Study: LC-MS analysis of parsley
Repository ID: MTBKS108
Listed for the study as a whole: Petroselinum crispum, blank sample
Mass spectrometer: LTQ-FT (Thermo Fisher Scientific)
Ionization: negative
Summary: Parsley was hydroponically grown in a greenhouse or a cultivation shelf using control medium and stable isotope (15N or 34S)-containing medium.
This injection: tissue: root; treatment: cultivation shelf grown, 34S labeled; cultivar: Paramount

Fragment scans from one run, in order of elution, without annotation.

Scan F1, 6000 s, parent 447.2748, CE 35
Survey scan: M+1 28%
160.0264:6 175.0110:21 347.3465:17 415.3772:100 416.3599:32

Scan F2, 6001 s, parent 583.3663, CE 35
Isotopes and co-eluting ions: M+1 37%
240.9009:8 261.2247:18 281.3277:14 309.2407:100 337.3647:23 339.3171:13 349.1928:10 353.3261:12 365.3288:28 382.7878:11 397.1528:12 399.2814:17 400.4259:13 405.1545:13 428.4979:24 456.3634:18 463.4183:23 467.2159:43 477.1248:9 481.3784:11 500.8392:26 511.6936:12 519.5558:10 521.6308:19 523.2663:14 525.0425:10 527.5480:20 536.7324:33 537.3763:30 539.3563:52 540.3445:34 547.4440:36 553.3873:21 564.3504:8 565.5822:44 568.4472:12

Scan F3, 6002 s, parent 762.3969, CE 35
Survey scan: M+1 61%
310.2410:14 348.2211:9 393.1429:8 424.4125:27 433.2610:11 442.5047:5 448.9318:6 465.5113:39 468.2867:25 469.1324:5 507.3924:16 508.1606:15 509.2470:21 516.3539:6 530.5403:8 579.4091:7 594.8270:9 607.5459:5 629.3289:6 633.6071:4 635.6781:5 644.1666:10 671.8734:5 674.8917:11 699.4603:11 708.9488:9 712.3091:8 715.8657:37 716.8217:10 718.5858:25 733.6860:6 744.2386:100 745.4039:39 746.6296:47 747.6407:50

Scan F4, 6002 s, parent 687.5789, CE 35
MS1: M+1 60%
605.5720:5 626.4262:7 634.7240:5 641.7794:100 643.4866:5 651.7817:7 669.1834:6 670.4904:6

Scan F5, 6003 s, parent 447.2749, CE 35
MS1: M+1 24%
159.9448:6 174.9959:19 347.3498:12 348.3711:4 415.3745:100 416.3672:24

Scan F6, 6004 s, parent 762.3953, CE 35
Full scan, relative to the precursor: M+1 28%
292.8914:20 332.2294:8 336.1663:8 384.9205:16 432.1016:16 467.9747:27 482.3944:11 483.5300:15 484.3665:12 494.2834:8 507.3933:35 508.3152:68 509.4767:26 511.2724:10 520.6672:16 546.4960:12 551.7811:11 561.5604:12 564.4510:9 578.3882:16 668.7164:11 675.9275:10 677.4310:13 682.6000:17 697.6439:10 700.4679:26 717.0655:11 717.8619:21 718.4751:15 729.6836:8 730.6713:43 742.1125:39 744.5527:100 745.7397:36 747.6390:36 755.1908:16

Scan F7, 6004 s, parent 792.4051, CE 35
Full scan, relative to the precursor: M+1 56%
254.0690:20 308.1839:13 373.8451:39 397.3253:12 462.4413:15 505.8544:19 520.2383:16 521.2786:25 522.1078:13 525.4435:17 536.5507:13 539.6550:37 550.1524:10 581.6501:10 611.5450:18 627.4824:21 645.3060:8 651.3516:11 660.3995:17 670.1813:14 704.8389:18 708.2038:11 728.7946:32 729.5057:28 730.7007:12 746.6239:63 747.6854:10 748.5648:28 750.7414:15 756.7846:46 769.1718:19 773.9644:73 774.6424:100 775.7387:11 776.5716:15 778.0261:39

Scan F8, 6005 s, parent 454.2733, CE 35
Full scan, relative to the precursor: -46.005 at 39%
407.3499:9 408.4510:100 435.9952:5

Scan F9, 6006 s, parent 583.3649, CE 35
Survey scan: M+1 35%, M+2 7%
209.2143:10 253.1220:24 268.9737:6 271.2329:7 273.0658:4 309.2817:100 321.2646:9 327.2141:19 363.3114:7 365.0427:6 388.3309:5 425.2809:22 447.7556:12 455.4446:9 463.4785:27 464.6538:7 471.4689:14 473.3671:9 481.1179:9 485.5848:5 500.2210:6 509.7141:14 519.5067:29 521.5851:8 529.7990:4 537.0150:20 537.8941:6 539.4991:15 540.4557:23 547.6575:6 551.5983:6 552.4984:9 565.3207:28 566.3090:6 567.8778:7 568.5575:12

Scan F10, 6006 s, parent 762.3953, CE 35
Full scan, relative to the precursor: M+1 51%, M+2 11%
254.9076:7 256.0300:10 295.1485:9 324.0276:8 326.2302:8 408.0807:17 455.5403:6 491.4960:8 497.4255:15 504.4067:11 507.3138:36 509.5952:27 519.2017:10 543.1230:8 547.9001:7 556.2269:9 564.8755:14 591.7039:7 593.3865:8 625.7068:18 649.4879:17 666.3177:9 674.5096:7 678.1186:7 700.8866:50 716.3377:19 717.2327:28 718.3026:28 725.8297:31 726.9520:7 730.5301:11 742.9868:11 744.4411:100 745.5991:57 747.0610:16 747.9169:31

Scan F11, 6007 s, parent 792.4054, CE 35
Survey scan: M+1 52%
330.2077:5 404.4575:8 428.2582:7 473.5184:5 492.5042:6 497.3539:12 503.7108:5 510.4171:16 537.3867:7 539.2530:15 547.5095:19 604.5391:5 630.2260:15 654.4016:9 661.5396:5 671.5232:6 690.5837:10 707.6423:6 712.3118:7 728.6553:9 730.0394:41 730.9392:14 731.8152:9 738.2834:5 746.5637:100 747.7665:5 748.5674:22 756.4865:14 760.4359:6 764.1296:8 765.9995:8 774.0306:46 774.8597:13 776.7538:13 777.4390:6 785.4331:6

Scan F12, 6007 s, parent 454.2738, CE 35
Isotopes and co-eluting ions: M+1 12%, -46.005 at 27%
407.4514:32 408.3975:100 436.0626:5

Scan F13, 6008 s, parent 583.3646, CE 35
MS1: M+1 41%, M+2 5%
253.1958:18 291.1498:5 309.1082:100 327.3550:5 363.6885:7 365.3473:5 383.1520:16 385.3130:5 411.2841:5 445.4778:5 463.3170:11 473.4353:5 485.1656:4 509.2640:4 521.3138:6 529.4766:4 536.3585:10 537.2007:9 539.3068:6 540.4507:8 541.5958:5 565.0169:4 565.6299:17 575.1733:6

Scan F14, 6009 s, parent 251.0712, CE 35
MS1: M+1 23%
96.8641:4 123.0531:5 125.1078:5 128.0359:6 135.1747:10 170.9162:16 181.0701:7 187.1838:9 190.9898:8 193.1538:7 195.9194:16 207.2475:14 223.2397:36 230.9977:5 233.2042:100

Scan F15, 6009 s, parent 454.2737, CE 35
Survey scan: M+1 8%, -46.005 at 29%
407.3429:11 408.3583:100

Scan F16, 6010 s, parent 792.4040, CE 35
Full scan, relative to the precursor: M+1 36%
254.2278:22 329.3701:14 417.7744:10 455.5104:7 460.5217:8 512.9071:6 517.9555:13 521.5154:7 536.5620:12 537.7245:8 538.4252:24 546.4455:16 568.6385:9 622.8423:8 626.1541:14 647.2532:8 665.8798:14 668.7076:8 676.2493:12 682.6626:7 688.5259:6 706.4478:9 708.3643:10 714.3525:6 720.5151:10 727.5912:10 729.1772:21 730.4483:39 746.5776:100 747.7840:18 748.9064:20 756.3836:43 760.0425:6 774.0130:82 774.8591:15 777.6315:22

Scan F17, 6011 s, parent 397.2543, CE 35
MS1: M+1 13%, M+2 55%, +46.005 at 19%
151.1213:7 241.0191:6 244.1925:4 272.0371:5 311.3812:12 313.1904:7 325.3203:59 335.4033:12 339.2936:16 343.4243:100 351.3586:20 353.3546:66 354.2582:12 355.3026:14 359.2430:28 361.1306:10 378.4234:5 379.3614:52 382.0832:5

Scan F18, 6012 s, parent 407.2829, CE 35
389.3592:100

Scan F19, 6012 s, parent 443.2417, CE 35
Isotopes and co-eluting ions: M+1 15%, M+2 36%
146.1727:4 221.0294:6 303.1245:5 316.1782:5 341.2057:4 352.2989:16 353.2141:9 355.3341:5 369.4020:24 370.4269:100 381.0654:88 387.7513:4 388.4442:13 390.8875:8 399.0125:13 400.2398:15 401.3833:11 407.2622:8 409.4540:24 426.1874:9 427.2538:19 439.3209:13

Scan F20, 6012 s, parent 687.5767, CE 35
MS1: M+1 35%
389.2064:4 641.6937:100 643.3585:7 669.4621:10 670.4975:7

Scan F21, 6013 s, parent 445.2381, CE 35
308.3725:9 351.1615:7 352.3571:9 353.2612:7 355.3830:9 369.3499:18 370.3928:82 380.9986:100 389.4749:5 399.1455:5 400.3501:4 401.3905:17 407.3615:16 408.4668:10 409.3046:9 417.5109:7 426.6692:10 427.4222:7 429.2192:4

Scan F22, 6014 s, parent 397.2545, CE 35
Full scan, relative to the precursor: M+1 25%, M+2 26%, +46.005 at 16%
137.1301:4 143.9587:4 195.0914:6 243.1234:5 251.1770:6 283.2550:7 295.2559:9 313.1805:5 317.2115:6 326.3864:9 331.3000:6 335.2505:8 343.4048:100 350.8576:6 353.3205:59 355.2703:7 359.2764:15 360.7828:9 361.4482:5 369.3182:25 375.4317:15 376.3279:7 377.0626:16 379.3047:29 380.2109:8

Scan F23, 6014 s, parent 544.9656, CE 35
269.1165:14 300.3571:4 306.2326:5 470.3420:7 481.0988:100 498.1905:5 499.3206:32 500.3671:19 501.2103:17 526.9495:8 527.7167:9

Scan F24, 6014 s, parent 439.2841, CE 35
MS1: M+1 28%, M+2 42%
164.1165:11 177.0939:8 178.8087:5 233.2054:5 256.1314:6 268.2604:6 281.7815:12 291.2830:8 307.7305:8 311.1611:17 319.2951:16 325.2669:6 341.1259:5 351.3168:11 388.9625:4 393.2475:20 394.1192:4 395.4753:100 397.3958:5 401.4425:5 403.2929:22 406.2991:5 407.7114:7 408.6690:5 411.4151:19 420.4748:13 421.3475:74

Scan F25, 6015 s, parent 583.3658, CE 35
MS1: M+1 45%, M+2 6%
223.9595:8 284.1276:8 309.2315:24 310.2793:39 334.9927:9 346.8568:9 350.1012:12 355.3000:10 363.3544:13 385.3644:8 434.2778:14 440.2943:7 464.4794:16 491.4283:12 492.2715:13 495.7723:11 496.6943:13 497.5079:11 499.2952:11 506.6165:12 507.5521:11 516.1224:11 520.5298:12 521.7491:62 524.4290:9 528.4831:15 537.5261:32 538.3460:33 540.3177:100 541.4647:10 552.5028:20 557.0466:10 565.6727:36 566.5405:11 567.3987:12 581.3196:22

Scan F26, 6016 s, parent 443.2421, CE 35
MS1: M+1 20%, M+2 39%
145.0177:11 173.0534:5 187.0213:6 202.0283:6 206.8511:9 209.0849:5 235.0956:8 254.1072:7 268.0800:6 276.8936:5 286.2700:9 289.1935:6 293.2469:11 307.2878:70 313.3648:8 315.2639:12 335.3794:10 343.3677:14 348.3163:7 351.4067:100 353.3658:23 371.3905:22 381.4006:37 382.3469:12 387.2309:81 388.0166:8 389.3905:16 394.2821:6 397.3810:11 398.4550:9 399.3142:66 406.7293:8 407.4703:27 415.4635:12 425.3701:57 438.7361:8

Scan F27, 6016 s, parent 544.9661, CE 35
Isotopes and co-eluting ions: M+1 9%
269.0067:6 481.1014:100 485.4016:4 499.3743:16 500.3671:28 501.2562:18 526.7258:9 527.5485:6

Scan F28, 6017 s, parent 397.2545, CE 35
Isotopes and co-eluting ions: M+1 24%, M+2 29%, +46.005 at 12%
247.2801:5 251.0930:5 311.3383:5 327.1088:5 340.7041:6 343.2897:100 351.3889:29 353.2060:50 354.0592:9 359.0242:5 361.1237:14 367.3040:9 369.2905:8 377.3611:15 379.2325:47

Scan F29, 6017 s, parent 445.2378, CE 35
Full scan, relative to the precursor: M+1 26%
202.2381:5 260.2911:5 308.2976:5 351.2554:5 352.3090:12 355.2656:4 370.4431:51 373.0079:4 381.0727:100 383.3181:4 386.9850:5 407.4926:6 409.3733:9 426.4641:10 427.4713:17

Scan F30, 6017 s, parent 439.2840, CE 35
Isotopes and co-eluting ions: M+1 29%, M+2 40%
164.0136:5 187.0617:8 188.8372:5 229.2569:5 233.1104:6 251.2884:6 273.2154:6 294.2924:9 309.1961:11 312.2749:5 323.3611:5 324.3279:5 327.1913:5 348.8300:8 353.3764:4 357.3076:12 367.4330:11 370.1299:10 380.3326:4 391.2378:4 395.2347:46 396.2753:7 403.3141:26 409.2959:14 412.1691:8 419.1201:4 420.4291:38 421.3797:100 423.4708:10 435.1271:5 436.2775:8

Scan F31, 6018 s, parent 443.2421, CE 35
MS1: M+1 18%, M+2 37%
307.3610:7 351.2312:11 353.1570:8 355.3554:5 369.4134:100 387.4414:10 389.3579:7 398.6761:5 399.4659:10 407.4163:14 424.6649:7 425.3264:8

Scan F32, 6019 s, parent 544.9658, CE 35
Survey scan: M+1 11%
269.1048:7 481.0578:100 491.3812:5 499.3432:12 500.3765:23 501.3049:10 526.5724:4 527.5494:5

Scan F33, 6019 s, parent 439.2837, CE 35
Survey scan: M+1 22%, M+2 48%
174.9521:9 198.9992:9 213.9358:8 221.1463:10 228.9904:25 259.3084:9 269.1566:10 270.9023:10 273.0324:15 275.3050:13 284.9747:10 287.2695:23 288.2841:14 297.2376:8 301.3028:12 325.2339:9 327.1831:9 331.1433:17 341.2510:10 353.1645:10 355.1627:11 357.2865:15 367.2136:11 377.3702:39 385.4192:19 393.3150:18 394.8548:30 395.4667:100 396.4032:30 404.3583:8 407.0786:21 409.4787:17 411.7242:40 419.3839:10 420.6778:62 421.3034:93

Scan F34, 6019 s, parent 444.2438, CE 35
145.0742:8 145.9909:4 234.0551:12 273.0680:8 276.2783:8 277.3415:5 310.2208:5 320.2653:5 325.2319:11 327.2742:7 329.2818:5 330.3644:5 338.3260:6 343.6878:12 351.3257:90 352.3954:22 353.2499:18 354.2738:17 356.1569:4 370.3142:100 371.1334:7 381.3311:11 382.4366:10 383.6946:9 387.3189:59 389.3611:12 390.3550:5 398.1650:18 399.3176:12 400.2460:12 408.3085:29 415.5026:5 416.3276:12 425.3696:25 438.2173:6 441.3341:5

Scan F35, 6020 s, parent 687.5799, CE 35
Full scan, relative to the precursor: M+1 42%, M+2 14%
597.5013:4 641.6854:100 651.3891:5 669.2176:13 670.7289:6

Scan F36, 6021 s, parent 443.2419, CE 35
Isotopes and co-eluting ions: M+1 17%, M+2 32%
144.9511:6 154.9223:5 172.9364:7 181.1934:5 185.0136:5 201.1766:6 201.9738:4 215.1125:8 225.9988:4 231.1146:5 236.0825:4 259.0688:13 261.0763:5 275.0733:6 293.1960:4 307.3329:37 313.1966:8 315.2263:7 337.2962:13 341.3837:6 343.3467:5 345.1422:7 351.3912:54 381.3359:39 385.3526:14 387.4231:100 397.2470:8 398.6911:9 399.4893:44 407.4355:85 424.3047:19 425.3915:72

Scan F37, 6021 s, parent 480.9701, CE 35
168.9668:59 218.9190:18 229.2167:5 231.0111:5 255.0885:18 281.0896:100 282.8479:4 299.1938:8 313.0997:5 331.0972:54 340.3125:6 393.4495:7 398.9685:5 409.2823:5 412.7766:5 419.4616:9 434.4056:52 435.4248:42 436.2391:13 437.2167:30 443.3899:4 449.3761:27 453.5562:11 462.2823:38 463.2776:57 477.3694:7

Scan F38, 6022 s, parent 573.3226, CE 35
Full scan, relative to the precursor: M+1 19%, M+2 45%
519.5278:100 555.2955:6

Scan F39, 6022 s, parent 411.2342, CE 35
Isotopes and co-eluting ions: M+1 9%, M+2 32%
170.1426:7 229.2920:4 281.2853:10 339.2190:70 349.3499:7 357.2501:32 365.3465:9 366.3880:5 367.2725:29 384.3837:6 390.4806:28 391.3167:11 392.3563:66 393.3496:100 395.2708:13

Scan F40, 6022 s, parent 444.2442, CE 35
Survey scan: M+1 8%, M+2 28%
236.2491:5 277.2074:6 330.3386:5 369.4098:100 379.1628:8 387.3860:24 389.4778:12 390.1281:6 397.6874:6 399.3224:9 401.3228:6 407.9637:15 425.3266:17 426.3784:13
